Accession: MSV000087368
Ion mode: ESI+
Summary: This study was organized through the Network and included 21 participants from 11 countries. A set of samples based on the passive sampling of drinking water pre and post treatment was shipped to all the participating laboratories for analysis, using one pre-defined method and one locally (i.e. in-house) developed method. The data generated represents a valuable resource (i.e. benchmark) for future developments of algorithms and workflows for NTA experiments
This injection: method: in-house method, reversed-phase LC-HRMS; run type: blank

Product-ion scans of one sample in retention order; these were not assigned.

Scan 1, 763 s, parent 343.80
mz:71.0839; y:2
mz:75.0247; y:100
mz:76.0274; y:5
mz:77.0207; y:2
mz:77.0232; y:2
mz:117.0739; y:24
mz:118.0313; y:2
mz:118.0727; y:2
mz:230.2081; y:4
mz:230.2145; y:4
mz:242.2259; y:11
mz:242.2303; y:11
mz:242.2457; y:2
mz:243.2258; y:2
mz:243.2302; y:2
mz:286.2163; y:76
mz:287.2194; y:22
mz:287.2242; y:19
mz:288.2123; y:4
mz:288.2243; y:5
mz:328.2647; y:3
mz:328.2698; y:3

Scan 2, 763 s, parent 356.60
mz:74.0408; y:9
mz:75.0259; y:100
mz:75.0320; y:19
mz:81.0380; y:8
mz:89.0605; y:8
mz:117.0694; y:26
mz:118.0313; y:37
mz:130.9623; y:11
mz:159.9838; y:13
mz:164.8715; y:8
mz:168.8710; y:8
mz:254.8647; y:14
mz:256.2108; y:94
mz:257.2165; y:17
mz:258.2105; y:8
mz:274.2151; y:24
mz:275.2157; y:11
mz:286.2211; y:62
mz:286.2378; y:12
mz:300.2023; y:13
mz:328.2698; y:13
mz:352.2740; y:23

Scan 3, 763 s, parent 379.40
mz:73.0465; y:25
mz:75.0259; y:100
mz:117.0724; y:38
mz:117.0816; y:9
mz:118.0328; y:30
mz:256.2085; y:75
mz:257.2119; y:15
mz:266.9967; y:31
mz:267.9933; y:9
mz:274.2175; y:31
mz:286.2187; y:85
mz:287.2194; y:25
mz:300.1949; y:10
mz:318.2099; y:9
mz:328.2596; y:39
mz:329.2698; y:17
mz:355.0673; y:10
mz:368.2618; y:76
mz:369.2640; y:29

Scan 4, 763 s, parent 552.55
mz:75.0259; y:23
mz:117.0739; y:38
mz:206.9700; y:6
mz:224.9819; y:7
mz:286.2187; y:100
mz:287.2242; y:23
mz:304.2311; y:8
mz:328.2647; y:38
mz:328.2851; y:8
mz:329.2647; y:10
mz:346.2717; y:46
mz:347.2803; y:16
mz:358.1491; y:50
mz:359.1482; y:13
mz:368.2564; y:11
mz:399.1458; y:8
mz:399.1571; y:7
mz:400.2005; y:11
mz:436.1672; y:58
mz:437.1694; y:15
mz:438.1697; y:22
mz:439.1683; y:8

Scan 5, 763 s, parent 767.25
mz:75.0247; y:3
mz:117.0724; y:16
mz:285.0482; y:3
mz:286.2187; y:11
mz:328.2647; y:100
mz:329.2672; y:21
mz:330.2688; y:4
mz:336.0564; y:4
mz:338.0478; y:7
mz:340.0451; y:7
mz:342.0457; y:3
mz:346.2769; y:20
mz:347.2803; y:5
mz:352.2820; y:5
mz:368.2591; y:11
mz:369.2559; y:3
mz:391.0516; y:4
mz:393.0513; y:3
mz:436.1731; y:3
mz:444.0502; y:4
mz:446.0410; y:3
mz:446.0558; y:3

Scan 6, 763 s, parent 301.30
mz:75.0248; y:98
mz:76.0251; y:8
mz:76.0275; y:7
mz:88.0572; y:5
mz:117.0696; y:5
mz:117.0726; y:5
mz:131.9231; y:5
mz:131.9264; y:6
mz:131.9312; y:9
mz:133.9250; y:5
mz:242.2242; y:15
mz:242.2308; y:20
mz:242.2374; y:12
mz:243.2285; y:5
mz:258.1884; y:7
mz:286.2193; y:100
mz:286.2408; y:6
mz:287.2177; y:30
mz:287.2272; y:26
mz:287.2344; y:12
mz:288.2154; y:6
mz:288.2226; y:5

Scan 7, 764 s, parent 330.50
mz:75.0248; y:100
mz:76.0263; y:11
mz:77.0220; y:4
mz:117.0726; y:17
mz:118.0744; y:3
mz:119.0697; y:1
mz:242.2264; y:8
mz:242.2308; y:8
mz:243.2329; y:1
mz:243.2373; y:1
mz:286.2193; y:25
mz:287.2201; y:9
mz:288.2178; y:2
mz:328.2654; y:7

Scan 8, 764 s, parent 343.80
mz:71.0852; y:2
mz:75.0248; y:100
mz:76.0251; y:4
mz:77.0233; y:3
mz:117.0726; y:21
mz:118.0713; y:2
mz:230.2107; y:5
mz:242.2286; y:11
mz:242.2352; y:9
mz:243.2241; y:2
mz:243.2307; y:3
mz:286.2193; y:76
mz:287.2224; y:21
mz:288.2010; y:2
mz:288.2058; y:3
mz:288.2178; y:7
mz:288.2249; y:5
mz:288.2297; y:3
mz:328.2552; y:2
mz:328.2603; y:3
mz:328.2654; y:4
mz:328.2706; y:4

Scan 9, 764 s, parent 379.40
mz:73.0453; y:22
mz:75.0260; y:100
mz:117.0711; y:40
mz:118.0330; y:27
mz:256.2091; y:62
mz:257.2080; y:16
mz:266.9996; y:38
mz:274.2017; y:11
mz:274.2227; y:22
mz:275.2210; y:10
mz:281.0573; y:9
mz:286.2193; y:79
mz:287.2177; y:26
mz:300.1981; y:13
mz:328.2603; y:37
mz:329.2654; y:9
mz:355.0655; y:16
mz:358.1526; y:10
mz:368.2573; y:65
mz:368.2789; y:22
mz:369.2567; y:28

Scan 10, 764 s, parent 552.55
mz:75.0248; y:30
mz:117.0726; y:48
mz:224.9782; y:11
mz:286.2193; y:100
mz:287.2224; y:18
mz:328.2654; y:33
mz:329.2654; y:9
mz:346.2803; y:38
mz:347.2785; y:10
mz:357.1470; y:7
mz:358.1446; y:67
mz:359.1463; y:16
mz:368.2600; y:10
mz:399.1552; y:8
mz:400.2014; y:11
mz:435.1614; y:7
mz:436.1742; y:53
mz:437.1793; y:16
mz:438.1678; y:28
mz:439.1693; y:8
mz:440.1661; y:8

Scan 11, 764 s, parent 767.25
mz:75.0260; y:3
mz:117.0726; y:13
mz:286.2193; y:8
mz:287.2201; y:2
mz:328.2654; y:100
mz:329.2680; y:18
mz:330.2593; y:3
mz:330.2721; y:4
mz:336.0520; y:3
mz:338.0486; y:6
mz:340.0433; y:4
mz:346.2777; y:16
mz:347.2838; y:3
mz:352.2802; y:4
mz:368.2573; y:10
mz:369.2567; y:2
mz:391.0525; y:3
mz:393.0466; y:3
mz:436.1653; y:2
mz:444.0543; y:4
mz:446.0540; y:3
mz:446.0659; y:2

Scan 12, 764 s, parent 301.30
mz:71.0846; y:2
mz:74.0415; y:3
mz:75.0254; y:100
mz:76.0245; y:5
mz:76.0318; y:2
mz:77.0227; y:4
mz:88.0565; y:4
mz:89.0587; y:2
mz:95.0876; y:2
mz:117.0720; y:5
mz:118.0278; y:2
mz:131.9258; y:5
mz:133.9260; y:3
mz:242.2303; y:17
mz:243.2280; y:4
mz:256.2131; y:2
mz:258.1834; y:5
mz:286.2189; y:100
mz:286.2428; y:4
mz:287.1957; y:2
mz:287.2220; y:22
mz:288.2198; y:7

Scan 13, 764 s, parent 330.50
mz:75.0242; y:100
mz:76.0257; y:15
mz:77.0214; y:5
mz:88.0565; y:1
mz:117.0720; y:18
mz:118.0722; y:3
mz:118.0753; y:2
mz:242.2281; y:10
mz:243.2324; y:1
mz:286.2165; y:26
mz:287.2196; y:10
mz:288.2150; y:3
mz:288.2198; y:3
mz:288.2245; y:2
mz:328.2651; y:7

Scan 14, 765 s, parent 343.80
mz:71.0834; y:1
mz:74.0403; y:1
mz:75.0242; y:100
mz:76.0245; y:5
mz:76.0269; y:4
mz:77.0214; y:2
mz:88.0552; y:1
mz:88.0592; y:1
mz:117.0720; y:20
mz:118.0293; y:2
mz:118.0324; y:2
mz:118.0722; y:2
mz:230.2059; y:3
mz:230.2102; y:4
mz:242.2281; y:12
mz:243.2324; y:3
mz:243.2412; y:1
mz:286.2165; y:78
mz:287.2196; y:20
mz:288.2198; y:5
mz:288.2245; y:4
mz:328.2651; y:4

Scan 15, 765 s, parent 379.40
mz:73.0447; y:16
mz:75.0254; y:100
mz:76.0245; y:10
mz:117.0704; y:36
mz:118.0324; y:24
mz:256.2108; y:67
mz:257.2120; y:14
mz:266.9969; y:19
mz:274.2176; y:26
mz:275.2183; y:7
mz:286.2189; y:92
mz:287.2196; y:32
mz:300.1928; y:12
mz:318.2027; y:10
mz:328.2702; y:37
mz:329.2600; y:10
mz:358.1497; y:10
mz:368.2625; y:53
mz:369.2592; y:18
mz:370.2601; y:9

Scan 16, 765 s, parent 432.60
mz:74.0961; y:12
mz:75.0217; y:9
mz:75.0254; y:17
mz:89.0574; y:9
mz:117.0704; y:18
mz:130.9603; y:15
mz:133.0135; y:14
mz:149.0426; y:38
mz:159.9852; y:21
mz:164.9219; y:15
mz:177.0453; y:11
mz:286.2165; y:15
mz:312.1403; y:14
mz:328.2651; y:20
mz:356.1638; y:11
mz:358.1470; y:100
mz:359.1434; y:20
mz:359.1675; y:14
mz:360.2295; y:15
mz:361.2395; y:11
mz:400.1956; y:17
mz:400.2126; y:11

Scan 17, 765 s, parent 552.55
mz:75.0242; y:24
mz:117.0704; y:49
mz:224.9776; y:11
mz:286.2189; y:100
mz:287.2196; y:24
mz:288.2221; y:9
mz:328.2651; y:41
mz:329.2549; y:10
mz:346.2748; y:50
mz:347.2782; y:14
mz:358.1470; y:73
mz:358.1764; y:8
mz:359.1434; y:16
mz:359.1568; y:16
mz:368.2543; y:14
mz:399.1551; y:9
mz:400.1900; y:11
mz:436.1771; y:49
mz:437.1704; y:16
mz:438.1707; y:29
mz:439.1870; y:8

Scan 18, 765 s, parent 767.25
mz:117.0720; y:10
mz:286.2189; y:8
mz:286.2260; y:7
mz:328.2651; y:100
mz:329.2703; y:16
mz:330.2590; y:3
mz:330.2667; y:3
mz:338.0405; y:4
mz:338.0483; y:5
mz:340.0378; y:3
mz:340.0430; y:4
mz:340.0482; y:4
mz:346.2748; y:19
mz:347.2756; y:4
mz:347.2808; y:3
mz:347.2887; y:3
mz:368.2543; y:7
mz:368.2625; y:5
mz:444.0602; y:3
mz:446.0510; y:3
mz:446.0569; y:3
mz:499.0549; y:3

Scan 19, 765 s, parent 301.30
mz:71.0850; y:3
mz:74.0419; y:3
mz:75.0258; y:93
mz:76.0261; y:5
mz:77.0206; y:2
mz:88.0556; y:4
mz:90.9015; y:2
mz:117.0724; y:6
mz:121.1005; y:3
mz:131.9261; y:6
mz:133.9313; y:4
mz:139.1077; y:2
mz:203.1827; y:3
mz:214.1995; y:2
mz:242.2283; y:18
mz:243.2237; y:4
mz:258.1858; y:6
mz:259.1908; y:2
mz:286.2165; y:100
mz:287.2244; y:28
mz:288.2149; y:10

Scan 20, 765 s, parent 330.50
mz:75.0246; y:100
mz:76.0261; y:15
mz:77.0219; y:5
mz:88.0583; y:1
mz:117.0708; y:17
mz:118.0726; y:3
mz:119.0695; y:1
mz:242.2283; y:9
mz:243.2303; y:3
mz:243.2347; y:3
mz:286.2165; y:26
mz:287.2196; y:9
mz:288.2173; y:3
mz:288.2221; y:3
mz:328.2650; y:7

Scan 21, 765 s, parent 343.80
mz:74.0419; y:1
mz:75.0246; y:100
mz:76.0249; y:4
mz:77.0219; y:2
mz:88.0570; y:1
mz:117.0724; y:18
mz:118.0711; y:2
mz:118.0742; y:1
mz:230.2082; y:3
mz:230.2125; y:4
mz:242.2283; y:10
mz:242.2326; y:9
mz:242.2436; y:2
mz:243.2303; y:2
mz:286.2165; y:58
mz:287.2196; y:52
mz:288.2149; y:3
mz:288.2293; y:2
mz:288.2341; y:1
mz:328.2599; y:2
mz:328.2675; y:2
mz:328.2726; y:1

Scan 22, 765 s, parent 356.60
mz:74.0395; y:8
mz:74.0431; y:11
mz:75.0246; y:100
mz:77.0219; y:8
mz:115.0528; y:6
mz:117.0708; y:32
mz:118.0328; y:49
mz:128.0840; y:6
mz:182.1969; y:8
mz:200.1940; y:8
mz:200.2039; y:12
mz:230.2146; y:6
mz:242.2283; y:6
mz:256.2087; y:93
mz:256.2245; y:20
mz:257.2053; y:18
mz:257.2144; y:15
mz:274.2223; y:31
mz:286.2141; y:41
mz:300.2441; y:8
mz:328.2599; y:8
mz:352.2770; y:15

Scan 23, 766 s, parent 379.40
mz:73.0440; y:32
mz:75.0258; y:100
mz:117.0724; y:44
mz:118.0312; y:22
mz:250.9706; y:11
mz:256.2087; y:64
mz:257.2121; y:14
mz:266.9969; y:41
mz:268.9989; y:10
mz:274.2153; y:21
mz:274.2247; y:21
mz:286.2213; y:73
mz:287.2244; y:25
mz:300.1952; y:10
mz:318.2051; y:11
mz:328.2650; y:40
mz:329.2701; y:14
mz:355.0729; y:12
mz:356.0730; y:10
mz:368.2540; y:72
mz:369.2644; y:21

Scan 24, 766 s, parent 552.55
mz:75.0246; y:26
mz:75.0307; y:7
mz:117.0739; y:46
mz:224.9736; y:7
mz:286.2213; y:100
mz:287.2173; y:20
mz:304.2313; y:7
mz:328.2650; y:36
mz:329.2752; y:9
mz:346.2746; y:42
mz:347.2806; y:12
mz:358.1495; y:77
mz:359.1565; y:17
mz:368.2595; y:14
mz:399.1490; y:7
mz:400.1642; y:7
mz:400.1924; y:13
mz:436.1707; y:61
mz:437.1758; y:24
mz:437.1876; y:17
mz:438.1732; y:32
mz:439.1688; y:8

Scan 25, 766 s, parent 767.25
mz:117.0708; y:10
mz:286.2165; y:9
mz:286.2213; y:9
mz:328.2650; y:100
mz:329.2701; y:99
mz:330.2639; y:6
mz:338.0481; y:8
mz:338.0585; y:6
mz:340.0454; y:6
mz:340.0506; y:6
mz:346.2772; y:19
mz:347.2806; y:6
mz:352.2797; y:6
mz:352.2876; y:6
mz:368.2540; y:14
mz:368.2595; y:13
mz:368.2649; y:11
mz:436.1677; y:4
mz:444.0567; y:5
mz:446.0474; y:5
mz:446.0534; y:5
mz:446.0593; y:5

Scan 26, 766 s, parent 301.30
mz:71.0842; y:3
mz:74.0410; y:3
mz:75.0250; y:76
mz:76.0277; y:6
mz:77.0222; y:4
mz:88.0560; y:3
mz:89.0595; y:2
mz:117.0728; y:7
mz:118.0301; y:2
mz:121.1009; y:2
mz:131.9331; y:6
mz:133.0973; y:2
mz:133.9268; y:4
mz:203.1772; y:3
mz:242.2310; y:18
mz:243.2331; y:4
mz:258.1863; y:6
mz:286.2171; y:100
mz:286.2409; y:6
mz:287.2202; y:25
mz:288.2083; y:6
mz:288.2203; y:6

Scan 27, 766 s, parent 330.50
mz:75.0250; y:100
mz:76.0252; y:14
mz:77.0222; y:6
mz:88.0573; y:1
mz:117.0728; y:19
mz:118.0746; y:3
mz:119.0714; y:1
mz:242.2288; y:11
mz:243.2287; y:2
mz:243.2331; y:2
mz:286.2171; y:29
mz:287.2202; y:10
mz:288.2203; y:3
mz:328.2630; y:6

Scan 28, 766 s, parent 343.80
mz:71.0854; y:2
mz:75.0250; y:100
mz:76.0252; y:5
mz:77.0222; y:2
mz:88.0560; y:1
mz:88.0587; y:2
mz:117.0728; y:17
mz:118.0731; y:1
mz:230.2002; y:1
mz:230.2109; y:4
mz:230.2195; y:2
mz:242.2288; y:9
mz:243.2265; y:1
mz:243.2309; y:2
mz:243.2353; y:2
mz:286.2171; y:54
mz:287.2202; y:36
mz:288.2131; y:3
mz:288.2179; y:4
mz:288.2227; y:3
mz:328.2605; y:2
mz:328.2656; y:3

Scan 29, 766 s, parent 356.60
mz:74.0410; y:14
mz:74.0459; y:7
mz:75.0250; y:100
mz:76.0289; y:9
mz:117.0728; y:27
mz:118.0286; y:48
mz:130.9595; y:9
mz:200.1965; y:20
mz:242.2310; y:7
mz:254.8654; y:9
mz:255.8797; y:7
mz:256.2137; y:99
mz:257.2127; y:30
mz:258.2067; y:12
mz:274.2159; y:29
mz:286.2171; y:54
mz:300.1909; y:9
mz:328.2784; y:7
mz:352.2856; y:21
mz:353.2897; y:9

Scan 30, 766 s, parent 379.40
mz:73.0479; y:9
mz:75.0262; y:100
mz:76.0240; y:10
mz:117.0743; y:38
mz:118.0317; y:22
mz:242.2354; y:10
mz:256.2070; y:48
mz:257.2104; y:12
mz:266.9998; y:21
mz:274.2112; y:21
mz:274.2206; y:17
mz:286.2195; y:74
mz:287.2226; y:25
mz:288.2275; y:8
mz:300.1958; y:10
mz:328.2656; y:39
mz:329.2656; y:9
mz:355.0789; y:7
mz:368.2628; y:45
mz:369.2596; y:14

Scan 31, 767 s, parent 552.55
mz:75.0238; y:23
mz:117.0728; y:33
mz:164.9209; y:7
mz:206.9665; y:7
mz:224.9783; y:6
mz:286.2195; y:100
mz:287.2274; y:20
mz:328.2707; y:30
mz:329.2733; y:7
mz:346.2805; y:32
mz:347.2786; y:11
mz:356.1508; y:6
mz:358.1474; y:68
mz:359.1518; y:15
mz:360.1549; y:6
mz:368.2574; y:10
mz:399.1525; y:6
mz:400.2015; y:9
mz:436.1683; y:32
mz:437.1705; y:10
mz:438.1709; y:17
mz:439.1783; y:6

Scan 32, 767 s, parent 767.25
mz:75.0262; y:3
mz:117.0713; y:14
mz:285.0418; y:3
mz:286.2171; y:13
mz:287.2226; y:3
mz:328.2656; y:100
mz:329.2681; y:21
mz:330.2671; y:4
mz:336.0522; y:3
mz:338.0487; y:8
mz:340.0486; y:5
mz:346.2778; y:23
mz:347.2812; y:5
mz:352.2856; y:5
mz:358.1474; y:3
mz:368.2547; y:12
mz:369.2569; y:3
mz:369.2650; y:3
mz:436.1683; y:5
mz:444.0484; y:3
mz:446.0510; y:3
mz:745.4642; y:3

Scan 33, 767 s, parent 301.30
mz:71.0850; y:3
mz:74.0431; y:3
mz:75.0246; y:93
mz:76.0249; y:6
mz:77.0243; y:4
mz:88.0583; y:5
mz:117.0724; y:4
mz:118.0313; y:3
mz:131.9327; y:4
mz:133.9281; y:3
mz:242.2285; y:18
mz:243.2306; y:3
mz:256.2135; y:2
mz:258.1792; y:4
mz:258.1883; y:5
mz:286.2168; y:100
mz:287.2176; y:40
mz:287.2415; y:8
mz:288.2153; y:6

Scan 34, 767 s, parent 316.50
mz:75.0246; y:100
mz:75.0295; y:52
mz:117.0724; y:12
mz:117.0770; y:14
mz:118.0267; y:27
mz:118.0298; y:30
mz:118.0359; y:25
mz:118.0390; y:10
mz:141.9554; y:11
mz:256.2022; y:49
mz:256.2067; y:49
mz:256.2112; y:47
mz:256.2180; y:30
mz:257.1988; y:12
mz:257.2079; y:14
mz:257.2169; y:14
mz:258.1815; y:12
mz:258.1883; y:20
mz:258.1928; y:14
mz:258.1996; y:11
mz:274.2156; y:21
mz:274.2226; y:18

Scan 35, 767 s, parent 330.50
mz:75.0246; y:100
mz:76.0249; y:18
mz:77.0219; y:7
mz:88.0556; y:2
mz:117.0709; y:21
mz:118.0727; y:3
mz:119.0680; y:1
mz:242.2285; y:12
mz:243.2218; y:1
mz:243.2262; y:3
mz:243.2306; y:4
mz:243.2350; y:3
mz:286.2168; y:31
mz:287.2200; y:12
mz:288.2153; y:3
mz:288.2249; y:2
mz:328.2628; y:8

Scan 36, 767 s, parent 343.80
mz:75.0246; y:100
mz:76.0273; y:2
mz:77.0231; y:1
mz:117.0709; y:14
mz:118.0712; y:1
mz:118.0742; y:1
mz:118.0773; y:1
mz:230.2063; y:3
mz:230.2106; y:3
mz:242.2263; y:7
mz:242.2307; y:8
mz:243.2262; y:1
mz:243.2306; y:1
mz:243.2350; y:1
mz:243.2416; y:1
mz:286.2192; y:42
mz:287.2200; y:13
mz:288.2177; y:3
mz:288.2224; y:3
mz:328.2628; y:2

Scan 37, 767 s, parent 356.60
mz:74.0407; y:14
mz:75.0258; y:88
mz:76.0237; y:7
mz:89.0565; y:7
mz:92.0510; y:9
mz:117.0709; y:22
mz:118.0313; y:34
mz:119.0326; y:7
mz:128.0873; y:7
mz:182.1856; y:7
mz:200.2001; y:13
mz:256.2090; y:100
mz:257.2124; y:26
mz:258.2133; y:9
mz:274.2156; y:26
mz:286.2168; y:34
mz:287.2200; y:7
mz:300.2029; y:10
mz:352.2669; y:12
mz:352.2827; y:28
mz:353.2921; y:9

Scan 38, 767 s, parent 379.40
mz:73.0464; y:25
mz:75.0246; y:100
mz:76.0249; y:12
mz:117.0724; y:47
mz:118.0313; y:21
mz:256.2112; y:62
mz:257.2079; y:12
mz:267.0018; y:29
mz:274.2133; y:21
mz:286.2168; y:84
mz:287.2200; y:38
mz:318.2055; y:10
mz:328.2705; y:36
mz:329.2654; y:12
mz:355.0654; y:20
mz:368.2599; y:69
mz:369.2486; y:13
mz:369.2594; y:20

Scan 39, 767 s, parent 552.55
mz:75.0258; y:21
mz:117.0724; y:38
mz:224.9759; y:7
mz:286.2001; y:10
mz:286.2216; y:100
mz:287.2200; y:21
mz:328.2654; y:35
mz:329.2679; y:11
mz:346.2776; y:50
mz:347.2784; y:12
mz:356.1507; y:7
mz:358.1472; y:74
mz:359.1516; y:17
mz:368.2545; y:14
mz:399.1440; y:8
mz:400.1901; y:16
mz:435.1761; y:7
mz:436.1742; y:62
mz:437.1764; y:19
mz:438.1679; y:24
mz:439.1694; y:11
mz:445.7948; y:7

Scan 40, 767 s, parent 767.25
mz:75.0246; y:3
mz:117.0724; y:13
mz:286.2192; y:10
mz:287.2200; y:3
mz:328.2628; y:100
mz:329.2679; y:21
mz:330.2643; y:7
mz:336.0494; y:3
mz:338.0537; y:5
mz:340.0458; y:4
mz:346.2750; y:24
mz:347.2705; y:5
mz:352.2827; y:4
mz:358.1446; y:3
mz:368.2599; y:9
mz:400.1901; y:3
mz:436.1742; y:6
mz:438.1708; y:4
mz:444.0484; y:3
mz:446.0450; y:3
mz:516.2573; y:3
mz:745.4570; y:3

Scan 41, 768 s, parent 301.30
mz:71.0829; y:2
mz:74.0422; y:2
mz:75.0261; y:79
mz:76.0227; y:5
mz:77.0221; y:2
mz:88.0586; y:3
mz:117.0712; y:7
mz:118.0285; y:3
mz:131.9297; y:4
mz:133.9252; y:2
mz:203.1812; y:3
mz:242.2288; y:14
mz:243.2243; y:2
mz:243.2375; y:3
mz:256.2002; y:2
mz:258.1863; y:5
mz:285.3206; y:2
mz:286.2171; y:100
mz:286.2362; y:15
mz:287.2203; y:31
mz:288.2108; y:7

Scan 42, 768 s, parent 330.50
mz:75.0237; y:100
mz:76.0251; y:19
mz:77.0209; y:7
mz:88.0573; y:1
mz:117.0712; y:23
mz:118.0730; y:4
mz:119.0698; y:1
mz:242.2288; y:11
mz:243.2309; y:1
mz:243.2375; y:1
mz:286.2171; y:30
mz:287.2203; y:11
mz:288.2180; y:3
mz:328.2631; y:8

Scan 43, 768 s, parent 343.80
mz:71.0853; y:2
mz:75.0249; y:100
mz:76.0264; y:5
mz:77.0209; y:2
mz:77.0234; y:3
mz:88.0559; y:2
mz:117.0712; y:22
mz:118.0699; y:1
mz:118.0745; y:2
mz:118.0776; y:1
mz:230.2109; y:5
mz:230.2152; y:4
mz:242.2266; y:12
mz:243.2331; y:3
mz:286.2171; y:70
mz:286.2386; y:2
mz:287.2179; y:19
mz:287.2227; y:19
mz:288.2036; y:2
mz:288.2180; y:5
mz:328.2631; y:3
mz:328.2708; y:4

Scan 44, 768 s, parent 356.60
mz:74.0385; y:8
mz:74.0434; y:11
mz:75.0261; y:100
mz:75.0322; y:14
mz:76.0251; y:8
mz:81.0306; y:6
mz:117.0742; y:21
mz:118.0316; y:43
mz:130.9611; y:11
mz:200.1985; y:11
mz:242.2288; y:8
mz:254.8631; y:8
mz:256.2070; y:97
mz:257.2082; y:25
mz:274.2183; y:32
mz:275.2119; y:8
mz:284.2137; y:6
mz:286.2148; y:51
mz:300.1934; y:10
mz:351.2724; y:11
mz:352.2804; y:24
mz:353.2845; y:10

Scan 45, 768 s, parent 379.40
mz:73.0466; y:19
mz:75.0261; y:100
mz:117.0727; y:37
mz:118.0316; y:31
mz:118.0393; y:11
mz:200.2005; y:10
mz:256.2070; y:54
mz:257.2104; y:11
mz:266.9929; y:26
mz:274.2183; y:25
mz:286.2171; y:78
mz:287.2203; y:23
mz:288.2227; y:8
mz:300.2032; y:13
mz:328.2682; y:27
mz:329.2708; y:13
mz:355.0684; y:10
mz:368.2575; y:57
mz:369.2489; y:14
mz:369.2624; y:15

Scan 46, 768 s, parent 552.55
mz:75.0249; y:27
mz:75.0273; y:19
mz:117.0727; y:38
mz:286.2171; y:99
mz:286.2219; y:100
mz:286.2386; y:14
mz:287.2179; y:21
mz:287.2227; y:18
mz:328.2657; y:38
mz:328.2733; y:25
mz:346.2675; y:24
mz:346.2753; y:39
mz:346.2885; y:19
mz:358.1475; y:77
mz:359.1412; y:15
mz:359.1493; y:18
mz:359.1546; y:13
mz:436.1656; y:28
mz:436.1744; y:30
mz:437.1707; y:13
mz:438.1652; y:15
mz:438.1711; y:14

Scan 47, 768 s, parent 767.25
mz:75.0249; y:4
mz:117.0727; y:15
mz:286.2195; y:12
mz:287.2155; y:4
mz:328.2657; y:100
mz:329.2631; y:17
mz:329.2682; y:21
mz:330.2595; y:5
mz:330.2698; y:5
mz:336.0523; y:4
mz:338.0436; y:5
mz:338.0540; y:8
mz:340.0435; y:6
mz:346.2727; y:17
mz:346.2832; y:14
mz:347.2787; y:4
mz:347.2840; y:5
mz:352.2777; y:6
mz:352.2831; y:5
mz:352.2883; y:6
mz:368.2521; y:13
mz:368.2575; y:12

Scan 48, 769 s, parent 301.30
mz:71.0852; y:3
mz:74.0396; y:3
mz:75.0260; y:100
mz:76.0250; y:5
mz:77.0232; y:3
mz:88.0558; y:4
mz:117.0756; y:5
mz:118.0314; y:3
mz:131.9279; y:4
mz:203.1750; y:2
mz:214.2018; y:2
mz:242.2264; y:17
mz:243.2285; y:5
mz:256.2045; y:3
mz:258.1906; y:7
mz:259.1934; y:2
mz:286.2193; y:94
mz:286.2455; y:2
mz:287.2176; y:32
mz:287.2391; y:8
mz:288.2153; y:7
mz:289.2244; y:2

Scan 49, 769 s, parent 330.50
mz:75.0247; y:100
mz:76.0262; y:18
mz:77.0220; y:7
mz:88.0558; y:2
mz:88.0584; y:1
mz:117.0710; y:22
mz:118.0728; y:3
mz:119.0665; y:1
mz:119.0696; y:1
mz:242.2286; y:11
mz:243.2285; y:1
mz:243.2329; y:1
mz:286.2169; y:27
mz:287.2200; y:11
mz:288.2177; y:2
mz:288.2249; y:2
mz:288.2297; y:1
mz:328.2628; y:6

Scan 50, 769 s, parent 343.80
mz:71.0828; y:1
mz:75.0247; y:100
mz:76.0262; y:5
mz:77.0208; y:2
mz:77.0232; y:2
mz:88.0558; y:2
mz:117.0725; y:23
mz:118.0728; y:2
mz:230.2085; y:5
mz:242.2286; y:12
mz:243.2241; y:2
mz:243.2285; y:2
mz:243.2351; y:3
mz:243.2395; y:2
mz:286.2169; y:73
mz:287.2057; y:7
mz:287.2200; y:49
mz:288.2153; y:5
mz:288.2249; y:4
mz:328.2578; y:3
mz:328.2628; y:4
mz:328.2680; y:4

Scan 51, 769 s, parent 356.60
mz:74.0408; y:8
mz:74.0457; y:8
mz:75.0272; y:100
mz:76.0250; y:6
mz:77.0232; y:8
mz:87.0435; y:10
mz:89.0593; y:10
mz:117.0741; y:37
mz:118.0299; y:47
mz:130.9577; y:11
mz:200.1982; y:10
mz:254.8742; y:10
mz:256.2090; y:86
mz:257.2125; y:21
mz:274.2157; y:25
mz:286.2169; y:80
mz:300.2249; y:6
mz:328.2603; y:13
mz:328.2756; y:13
mz:352.2801; y:19
mz:352.2934; y:15

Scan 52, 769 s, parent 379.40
mz:73.0453; y:22
mz:75.0247; y:100
mz:76.0262; y:8
mz:117.0741; y:39
mz:118.0299; y:27
mz:200.1982; y:9
mz:256.1932; y:9
mz:256.2090; y:68
mz:257.2125; y:12
mz:266.9973; y:35
mz:268.0031; y:10
mz:274.2180; y:19
mz:286.2193; y:91
mz:287.2176; y:22
mz:300.2005; y:11
mz:328.2705; y:35
mz:329.2705; y:11
mz:355.0654; y:21
mz:368.2572; y:81
mz:369.2594; y:25
mz:370.2521; y:8

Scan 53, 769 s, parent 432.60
mz:74.0930; y:16
mz:74.0991; y:12
mz:75.0235; y:29
mz:87.0435; y:12
mz:117.0725; y:32
mz:130.9625; y:17
mz:133.0872; y:12
mz:149.0431; y:59
mz:153.0039; y:16
mz:159.9840; y:17
mz:286.2121; y:21
mz:312.1331; y:16
mz:312.1506; y:16
mz:322.3049; y:14
mz:328.2654; y:14
mz:328.2756; y:14
mz:356.1294; y:14
mz:358.1446; y:100
mz:359.1517; y:23
mz:360.2324; y:30
mz:361.2478; y:14
mz:364.2028; y:14

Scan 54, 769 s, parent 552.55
mz:75.0247; y:30
mz:117.0725; y:57
mz:224.9760; y:8
mz:286.2169; y:100
mz:286.2408; y:7
mz:287.2200; y:20
mz:328.2628; y:36
mz:329.2654; y:11
mz:346.2777; y:43
mz:347.2758; y:13
mz:358.1473; y:76
mz:359.1490; y:20
mz:368.2464; y:9
mz:371.7899; y:8
mz:400.1901; y:14
mz:436.1683; y:61
mz:437.1675; y:16
mz:438.1678; y:26
mz:439.1723; y:7
mz:445.7948; y:8
mz:449.7825; y:7

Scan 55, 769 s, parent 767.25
mz:117.0710; y:14
mz:286.2193; y:11
mz:328.2424; y:4
mz:328.2654; y:100
mz:329.2680; y:19
mz:330.2618; y:4
mz:338.0434; y:4
mz:338.0486; y:4
mz:346.2751; y:21
mz:347.2706; y:4
mz:347.2758; y:5
mz:347.2811; y:5
mz:352.2828; y:5
mz:352.2881; y:4
mz:368.2518; y:9
mz:368.2572; y:12
mz:368.2626; y:9
mz:436.1653; y:5
mz:436.1712; y:4
mz:436.1742; y:4
mz:745.4529; y:4
mz:745.4606; y:4

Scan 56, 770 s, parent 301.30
mz:71.0854; y:3
mz:74.0411; y:2
mz:75.0250; y:100
mz:76.0228; y:5
mz:77.0223; y:4
mz:85.1005; y:2
mz:88.0574; y:5
mz:117.0729; y:4
mz:118.0318; y:3
mz:131.9267; y:4
mz:133.9270; y:2
mz:242.2334; y:17
mz:243.2312; y:5
mz:256.2118; y:2
mz:258.1821; y:3
mz:258.1911; y:4
mz:286.2174; y:98
mz:286.2460; y:2
mz:287.2229; y:26
mz:288.2182; y:7

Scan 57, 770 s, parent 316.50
mz:74.0399; y:11
mz:74.0447; y:11
mz:75.0262; y:100
mz:88.0746; y:18
mz:95.0830; y:9
mz:97.9696; y:16
mz:106.0834; y:25
mz:117.0744; y:19
mz:118.0241; y:13
mz:118.0318; y:36
mz:141.9592; y:11
mz:255.2261; y:14
mz:256.2118; y:64
mz:257.2130; y:19
mz:258.1753; y:12
mz:258.1843; y:28
mz:259.1939; y:11
mz:274.2138; y:19
mz:274.2395; y:7
mz:275.2191; y:7

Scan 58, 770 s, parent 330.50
mz:75.0250; y:100
mz:76.0253; y:16
mz:77.0223; y:6
mz:88.0561; y:1
mz:88.0587; y:1
mz:117.0714; y:20
mz:118.0716; y:3
mz:118.0747; y:3
mz:119.0669; y:1
mz:119.0700; y:1
mz:242.2269; y:10
mz:242.2312; y:10
mz:243.2289; y:1
mz:243.2334; y:1
mz:243.2377; y:1
mz:286.2174; y:26
mz:287.2205; y:10
mz:287.2253; y:8
mz:288.2182; y:2
mz:328.2634; y:7

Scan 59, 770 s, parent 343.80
mz:71.0854; y:1
mz:75.0250; y:100
mz:76.0265; y:4
mz:77.0235; y:2
mz:88.0561; y:1
mz:117.0714; y:18
mz:118.0333; y:1
mz:118.0732; y:2
mz:230.2090; y:4
mz:230.2154; y:3
mz:230.2218; y:2
mz:242.2269; y:10
mz:243.2312; y:2
mz:243.2355; y:2
mz:286.2174; y:59
mz:287.2205; y:38
mz:288.2063; y:2
mz:288.2111; y:3
mz:288.2159; y:4
mz:288.2230; y:4
mz:328.2608; y:2
mz:328.2660; y:3

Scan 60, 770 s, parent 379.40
mz:73.0456; y:29
mz:75.0250; y:100
mz:117.0729; y:55
mz:118.0287; y:20
mz:118.0333; y:18
mz:256.2072; y:72
mz:256.2208; y:35
mz:257.2107; y:16
mz:266.9885; y:15
mz:266.9931; y:17
mz:267.0001; y:24
mz:274.2185; y:29
mz:274.2255; y:28
mz:286.2174; y:87
mz:287.2205; y:36
mz:287.2277; y:31
mz:328.2660; y:46
mz:328.2711; y:46
mz:368.2551; y:58
mz:368.2605; y:73
mz:369.2573; y:19
mz:369.2627; y:20
